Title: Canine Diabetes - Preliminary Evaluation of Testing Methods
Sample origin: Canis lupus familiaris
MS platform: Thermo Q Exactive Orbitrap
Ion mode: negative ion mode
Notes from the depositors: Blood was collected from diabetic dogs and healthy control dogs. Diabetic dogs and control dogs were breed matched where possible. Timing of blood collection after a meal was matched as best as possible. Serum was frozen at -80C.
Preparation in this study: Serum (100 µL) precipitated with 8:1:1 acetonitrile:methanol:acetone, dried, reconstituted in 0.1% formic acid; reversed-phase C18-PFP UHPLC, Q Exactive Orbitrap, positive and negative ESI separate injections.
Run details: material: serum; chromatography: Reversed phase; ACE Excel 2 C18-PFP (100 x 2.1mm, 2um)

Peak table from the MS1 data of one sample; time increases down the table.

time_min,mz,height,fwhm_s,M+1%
1.24,234.134,7.5e4,1,-
1.24,178.884,1.1e5,18,-
1.24,178.920,8.7e4,2,-
1.24,169.062,1.2e5,3,-
1.24,112.004,7.2e4,13,-
1.25,178.054,1.7e5,2,-
1.25,169.018,9.9e4,2,-
1.25,113.024,8.3e4,33,-
1.25,240.910,7.9e4,9,-
1.25,208.953,8.9e4,3,-
1.26,165.023,2.7e5,2,5
1.26,299.086,1.2e5,3,-
1.27,277.067,5.5e5,3,10
1.27,285.038,8.0e4,3,-
1.27,133.051,4.5e5,2,8
1.27,197.808,3.3e5,5,-
1.27,195.811,2.8e5,5,-
1.27,199.805,1.4e5,6,-
1.27,89.010,2.3e5,13,-
1.27,299.049,2.0e5,2,-
1.27,245.031,9.2e4,3,-
1.27,132.030,7.2e4,25,-
1.28,146.028,9.0e4,4,-
1.28,91.028,1.4e5,3,-
1.29,92.928,8.8e4,18,-
1.30,178.054,1.5e5,3,-
1.31,146.046,2.6e5,3,-
1.31,88.965,2.1e5,9,-
1.31,221.030,2.6e5,4,9
1.32,184.036,7.9e4,2,-
1.32,351.057,2.6e5,4,15
1.32,257.819,9.7e4,6,-
1.33,255.822,8.6e4,5,-
1.34,104.954,8.3e4,30,-
1.35,291.083,3.3e5,3,13
1.35,245.078,2.4e5,3,11
1.35,111.020,3.9e5,3,7
1.35,144.030,2.4e5,5,-
1.36,335.073,1.5e5,4,20
1.37,281.054,3.3e5,3,10
1.37,89.075,7.0e4,2,-
1.38,206.002,7.1e4,3,-
1.38,148.955,1.8e5,6,-
1.38,169.018,1.1e5,5,-
1.38,164.836,2.3e5,15,-
1.38,132.995,2.2e5,4,-
1.38,192.033,1.5e5,3,-
1.38,321.991,1.1e5,3,-
1.38,293.974,1.1e5,4,-
1.38,260.021,1.0e5,3,-
1.38,273.916,9.4e4,2,-
1.39,278.001,3.1e5,4,-
1.39,164.039,1.7e5,7,-
1.39,97.004,9.9e4,4,-
1.39,210.972,1.3e5,4,-
1.39,284.018,7.2e4,3,-
1.39,221.940,1.4e5,6,-
1.40,89.011,1.4e5,2,-
1.40,100.988,1.6e5,5,-
1.41,355.039,8.0e4,3,-
1.41,131.046,7.3e4,3,-
1.41,153.030,1.1e5,3,-
1.41,195.033,9.0e4,3,-
1.41,341.028,1.3e5,3,-
1.42,174.041,5.6e5,3,7
1.42,311.050,1.2e5,3,10
1.42,134.047,9.7e4,4,-
1.43,223.076,7.3e4,3,-
1.44,89.075,7.5e4,2,-
1.44,204.087,1.4e5,4,15
1.46,197.808,2.1e5,4,-
1.46,257.819,1.2e5,4,-
1.46,199.805,9.9e4,3,-
1.46,195.811,1.7e5,3,-
1.47,222.936,1.2e5,17,-
1.48,190.928,2.6e5,24,-
1.48,255.822,9.9e4,4,-
1.48,298.917,2.2e5,17,-
1.48,204.979,1.2e5,17,-
1.50,124.007,8.0e4,3,-
1.50,135.012,7.6e4,3,-
1.51,146.939,1.8e5,56,-
1.52,178.977,7.8e4,15,-
1.53,158.978,7.4e4,21,-
1.53,180.973,2.0e5,28,-
1.53,373.100,1.2e5,3,-
1.53,311.066,1.3e5,3,-
1.53,134.865,8.8e4,9,-
1.53,406.073,7.4e4,3,-
1.54,334.089,3.7e5,3,-
1.54,340.076,2.9e5,4,-
1.54,430.071,2.6e5,4,18
1.54,376.053,1.0e5,4,11
1.54,140.046,8.2e4,3,-
1.54,637.195,7.7e4,3,33
1.54,448.052,6.9e4,3,-
1.54,301.068,5.7e5,4,16
1.54,300.083,4.2e5,4,13
1.54,416.062,2.7e5,4,-
1.54,545.184,2.2e5,3,27
1.54,399.034,1.3e5,4,-
1.54,574.162,8.1e4,2,32
1.54,302.099,7.6e4,3,-
1.54,390.079,3.7e5,4,-
1.54,316.079,2.8e5,3,15
1.54,406.147,2.6e5,3,23
1.54,347.073,2.1e5,4,-
1.54,573.180,1.4e5,3,-
1.54,191.020,9.6e4,6,-
1.54,166.924,7.7e4,22,-
1.55,408.089,3.3e5,4,18
1.55,581.161,2.8e5,3,25
1.55,335.083,1.9e5,4,16
1.55,256.094,1.2e5,4,20
1.55,270.073,1.1e5,3,-
1.55,152.978,1.0e5,30,-
1.55,217.083,9.8e4,3,-
1.55,659.178,6.9e4,3,-
1.55,346.056,3.1e5,4,-
1.55,82.971,1.1e5,57,-
1.55,84.009,9.1e4,17,-
1.55,619.148,8.2e4,2,-
1.55,398.052,7.1e4,4,-
1.55,242.943,1.5e5,19,-
1.55,360.068,9.9e4,3,-
1.56,160.062,8.3e4,5,-
1.57,288.084,2.7e5,4,-
1.57,92.007,2.2e5,14,-
1.57,242.078,2.5e5,3,10
1.57,123.056,9.1e4,3,-
1.57,167.046,7.8e4,3,-
1.58,164.927,2.0e5,29,-
1.58,100.988,1.9e5,8,-
1.59,102.957,2.1e5,31,-
1.59,89.010,2.0e5,5,-
1.59,162.839,4.1e5,9,-
1.60,100.988,1.6e5,3,-
1.60,164.836,1.5e5,7,-
1.61,160.842,4.7e5,7,2
1.61,173.986,3.8e5,2,6
1.61,89.075,7.7e4,4,-
1.62,255.822,1.1e5,9,-
1.62,88.899,8.7e4,2,-
1.68,100.988,1.3e5,6,-
1.70,115.004,7.5e4,12,-
1.71,139.007,4.3e5,13,-
1.71,92.974,7.3e4,159,-
1.73,164.947,4.6e5,33,-
1.73,197.808,2.5e5,8,-
1.73,195.811,2.0e5,9,-
1.73,199.805,1.2e5,9,-
1.73,154.919,1.1e5,29,-
1.73,196.885,1.0e5,26,-
1.73,257.819,9.7e4,9,-
1.73,226.918,2.1e5,29,-
1.73,180.912,9.6e4,31,-
1.74,314.897,2.4e5,29,-
1.74,89.010,2.3e5,8,-
1.74,92.007,2.1e5,6,-
1.74,320.914,1.0e5,26,-
1.74,222.935,1.5e5,49,-
1.76,92.007,2.2e5,5,-
1.76,253.093,1.5e5,3,16
1.77,256.094,1.7e5,4,7
1.77,186.955,1.3e5,24,-
1.77,214.950,1.2e5,24,-
1.77,131.035,1.0e5,5,-
1.77,118.942,3.8e5,30,-
1.77,288.877,1.5e5,5,-
1.77,206.049,2.3e5,4,-
1.77,290.874,1.3e5,5,-
1.77,164.012,1.2e5,4,-
1.77,87.045,7.4e4,4,-
1.78,83.025,2.9e5,104,-
1.78,187.991,7.3e4,4,-
1.78,309.955,7.1e4,4,-
1.78,240.012,4.0e5,4,-
1.78,98.964,8.8e4,24,-
1.78,345.972,7.3e4,4,-
1.78,196.023,6.3e5,5,7
1.78,335.049,3.5e5,2,-
1.78,257.078,2.4e5,3,14
1.78,286.970,1.9e5,3,-
1.78,257.993,1.9e5,5,7
1.78,185.994,1.7e5,4,-
1.78,279.060,1.7e5,3,8
1.78,168.018,1.2e5,3,-
1.78,301.983,1.2e5,5,-
1.78,177.040,1.1e5,7,-
1.78,285.011,1.0e5,3,-
1.78,318.045,9.2e4,3,-
1.78,296.063,8.3e4,2,-
1.78,172.025,8.1e4,3,-
1.79,194.927,6.3e5,16,-
1.79,247.984,3.3e5,4,8
1.79,166.013,3.0e5,3,-
1.79,235.008,1.2e5,4,-
1.79,150.017,1.0e5,4,-
1.79,129.032,7.5e4,4,-
1.79,98.956,4.5e5,24,-
